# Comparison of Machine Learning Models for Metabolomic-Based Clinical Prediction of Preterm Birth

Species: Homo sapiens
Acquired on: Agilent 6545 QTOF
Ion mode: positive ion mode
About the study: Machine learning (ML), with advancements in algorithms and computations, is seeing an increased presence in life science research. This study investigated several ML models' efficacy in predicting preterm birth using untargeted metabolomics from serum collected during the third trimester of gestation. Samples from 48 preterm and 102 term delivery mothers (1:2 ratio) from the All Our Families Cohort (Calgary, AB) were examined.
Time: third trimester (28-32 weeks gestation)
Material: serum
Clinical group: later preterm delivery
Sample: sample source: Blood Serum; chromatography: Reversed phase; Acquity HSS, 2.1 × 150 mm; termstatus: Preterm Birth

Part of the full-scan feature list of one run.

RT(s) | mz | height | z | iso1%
576 | 462.291 | 3.9e2 | - | -
577 | 284.330 | 1.3e3 | - | -
577 | 168.577 | 5.4e2 | - | -
577 | 197.096 | 3.4e2 | - | -
577 | 412.319 | 3.1e2 | - | -
578 | 440.279 | 4.5e2 | - | -
578 | 347.180 | 3.6e2 | - | -
578 | 288.920 | 2.8e2 | - | -
578 | 600.375 | 1.2e3 | 2 | 60
578 | 112.956 | 2.7e2 | - | -
578 | 313.096 | 5.2e2 | - | -
578 | 311.126 | 3.4e2 | - | -
579 | 453.244 | 1.1e3 | - | -
579 | 526.294 | 1.0e3 | - | -
579 | 500.273 | 7.6e2 | - | -
579 | 92.006 | 3.9e2 | - | -
579 | 258.623 | 8.5e2 | - | -
579 | 428.285 | 3.9e2 | - | -
579 | 126.963 | 2.6e2 | - | -
579 | 597.897 | 3.6e2 | - | -
579 | 194.118 | 2.5e2 | - | -
580 | 167.013 | 4.0e2 | - | -
580 | 99.969 | 3.1e2 | - | -
580 | 524.273 | 6.4e2 | - | -
580 | 270.623 | 5.8e2 | - | -
581 | 78.999 | 3.4e2 | - | -
581 | 184.003 | 3.3e2 | - | -
581 | 223.987 | 2.7e2 | - | -
581 | 436.799 | 6.2e2 | - | -
581 | 579.366 | 3.2e2 | - | -
581 | 235.166 | 3.1e2 | - | -
581 | 110.008 | 2.4e2 | - | -
582 | 293.150 | 1.1e3 | - | -
582 | 855.563 | 3.9e2 | - | -
582 | 294.205 | 5.9e2 | - | -
583 | 578.362 | 1.3e3 | - | -
583 | 525.301 | 1.2e3 | - | -
583 | 200.201 | 6.6e2 | - | -
583 | 303.646 | 5.6e2 | - | -
583 | 330.117 | 3.7e2 | - | -
583 | 607.400 | 3.2e2 | - | -
583 | 621.280 | 6.5e2 | - | -
583 | 642.245 | 4.0e2 | - | -
583 | 558.291 | 3.0e2 | - | -
583 | 678.295 | 2.5e2 | - | -
584 | 610.307 | 1.2e3 | 1 | 33
584 | 604.290 | 1.1e3 | 1 | 31
584 | 289.631 | 1.0e3 | 2 | 37
584 | 590.320 | 9.1e2 | - | -
584 | 287.632 | 7.3e2 | - | -
584 | 811.536 | 7.2e2 | 1 | 46
584 | 619.255 | 4.9e2 | - | -
584 | 564.303 | 2.6e2 | - | -
584 | 578.864 | 8.7e2 | - | -
584 | 417.765 | 8.2e2 | - | -
584 | 563.374 | 6.1e2 | - | -
584 | 271.657 | 4.0e2 | - | -
584 | 548.298 | 3.7e2 | - | -
584 | 287.130 | 9.4e2 | - | -
584 | 575.885 | 4.2e2 | - | -
585 | 551.311 | 6.3e2 | 2 | 72
585 | 300.633 | 4.9e2 | - | -
585 | 341.207 | 4.8e2 | - | -
585 | 281.643 | 3.3e2 | - | -
585 | 651.297 | 3.2e2 | - | -
585 | 519.348 | 7.3e2 | - | -
586 | 475.322 | 1.1e3 | 1 | 26
586 | 347.181 | 7.0e2 | - | -
586 | 553.871 | 5.3e2 | - | -
586 | 557.351 | 3.9e2 | - | -
586 | 219.195 | 4.5e2 | - | -
587 | 329.207 | 4.2e2 | - | -
587 | 414.785 | 4.2e2 | - | -
587 | 314.341 | 7.2e2 | - | -
587 | 64.016 | 2.4e2 | - | -
588 | 523.345 | 4.9e2 | - | -
588 | 554.373 | 3.7e2 | - | -
588 | 110.008 | 3.0e2 | - | -
588 | 411.270 | 1.1e3 | - | -
588 | 273.109 | 8.2e2 | - | -
588 | 112.956 | 3.4e2 | - | -
588 | 454.290 | 6.3e2 | - | -
589 | 485.963 | 4.8e2 | - | -
589 | 363.177 | 3.9e2 | - | -
589 | 203.971 | 2.4e2 | - | -
589 | 695.435 | 3.5e2 | - | -
590 | 347.161 | 1.1e3 | - | -
590 | 202.591 | 7.5e2 | - | -
590 | 534.365 | 6.0e2 | - | -
590 | 126.963 | 3.1e2 | - | -
590 | 767.511 | 1.1e3 | 1 | 40
590 | 70.991 | 1.3e3 | - | -
590 | 391.163 | 5.0e2 | - | -
590 | 78.999 | 3.6e2 | - | -
590 | 99.968 | 3.3e2 | - | -
590 | 223.104 | 3.3e2 | - | -
591 | 673.422 | 6.0e2 | - | -
591 | 117.959 | 2.9e2 | - | -
591 | 311.197 | 4.0e2 | - | -
591 | 90.976 | 3.9e2 | - | -
592 | 379.207 | 5.4e2 | - | -
592 | 456.611 | 5.1e2 | - | -
592 | 471.287 | 4.4e2 | 3 | 72
592 | 673.924 | 3.9e2 | - | -
592 | 184.003 | 4.0e2 | - | -
593 | 70.494 | 3.4e2 | - | -
593 | 531.858 | 6.1e2 | 2 | 56
593 | 412.318 | 3.1e2 | - | -
594 | 339.213 | 1.3e3 | - | -
595 | 270.314 | 3.2e2 | - | -
595 | 456.946 | 4.1e2 | - | -
595 | 297.145 | 3.3e2 | - | -
595 | 501.333 | 5.6e2 | - | -
596 | 509.845 | 7.6e2 | - | -
596 | 651.911 | 5.2e2 | 2 | 51
597 | 510.347 | 4.6e2 | - | -
597 | 310.156 | 8.9e2 | - | -
597 | 112.018 | 2.9e2 | - | -
598 | 489.338 | 1.2e3 | - | -
598 | 724.487 | 6.6e2 | - | -
598 | 214.917 | 3.4e2 | - | -
598 | 534.661 | 3.1e2 | - | -
598 | 185.588 | 8.9e2 | - | -
598 | 373.236 | 5.4e2 | - | -
598 | 479.319 | 4.3e2 | - | -
598 | 331.187 | 1.2e3 | - | -
598 | 487.832 | 8.7e2 | - | -
598 | 546.353 | 6.0e2 | - | -
598 | 215.106 | 5.2e2 | - | -
598 | 206.101 | 4.1e2 | - | -
599 | 370.257 | 1.1e3 | - | -
599 | 651.409 | 7.8e2 | - | -
599 | 92.503 | 6.9e2 | - | -
599 | 194.593 | 5.1e2 | - | -
599 | 249.182 | 4.9e2 | - | -
599 | 161.097 | 4.3e2 | - | -
599 | 299.161 | 4.2e2 | - | -
599 | 626.918 | 3.4e2 | - | -
599 | 393.157 | 3.8e2 | - | -
599 | 182.961 | 3.4e2 | - | -
599 | 488.334 | 5.5e2 | - | -
600 | 519.985 | 3.4e2 | - | -
601 | 101.071 | 3.4e2 | - | -
601 | 126.963 | 3.4e2 | - | -
601 | 203.971 | 2.8e2 | - | -
601 | 313.234 | 3.3e2 | - | -
601 | 627.420 | 2.6e2 | - | -
601 | 629.396 | 1.1e3 | 2 | 73
602 | 78.999 | 3.8e2 | - | -
602 | 246.623 | 1.0e3 | - | -
602 | 250.177 | 3.4e2 | - | -
602 | 100.075 | 2.8e2 | - | -
602 | 476.273 | 1.4e3 | 1 | 22
602 | 539.318 | 5.1e2 | - | -
602 | 269.208 | 3.7e2 | - | -
602 | 167.013 | 2.8e2 | - | -
603 | 505.645 | 2.4e2 | - | -
603 | 429.143 | 7.1e2 | - | -
603 | 674.502 | 2.5e2 | - | -
604 | 327.192 | 4.8e2 | - | -
604 | 680.462 | 5.8e2 | - | -
604 | 469.300 | 4.9e2 | - | -
604 | 70.494 | 3.4e2 | - | -
604 | 184.003 | 3.2e2 | - | -
604 | 605.406 | 3.0e2 | - | -
604 | 279.156 | 3.0e2 | - | -
605 | 90.976 | 3.9e2 | - | -
605 | 202.591 | 3.8e2 | - | -
605 | 607.885 | 8.6e2 | 2 | 45
605 | 466.321 | 4.1e2 | - | -
605 | 279.194 | 3.1e2 | - | -
606 | 457.305 | 4.0e2 | - | -
606 | 505.309 | 5.3e2 | - | -
606 | 604.905 | 4.3e2 | - | -
607 | 490.968 | 4.0e2 | - | -
607 | 98.984 | 3.7e2 | - | -
607 | 99.969 | 3.1e2 | - | -
607 | 467.260 | 1.1e3 | 1 | 27
607 | 297.647 | 5.6e2 | - | -
607 | 526.303 | 3.6e2 | - | -
607 | 580.291 | 9.7e2 | - | -
607 | 465.819 | 7.9e2 | - | -
607 | 349.059 | 3.7e2 | - | -
607 | 913.604 | 3.3e2 | - | -
608 | 603.297 | 1.4e3 | 1 | 25
608 | 597.280 | 8.0e2 | - | -
608 | 276.633 | 6.1e2 | - | -
608 | 296.145 | 5.7e2 | - | -
608 | 618.245 | 4.7e2 | - | -
608 | 280.171 | 4.5e2 | - | -
608 | 524.298 | 4.4e2 | - | -
608 | 586.307 | 1.3e3 | 1 | 27
608 | 269.643 | 3.6e2 | - | -
608 | 598.268 | 2.8e2 | - | -
608 | 582.892 | 5.9e2 | - | -
608 | 295.642 | 5.6e2 | - | -
608 | 595.255 | 4.0e2 | - | -
608 | 991.667 | 4.0e2 | - | -
608 | 540.315 | 3.8e2 | - | -
608 | 313.669 | 3.4e2 | - | -
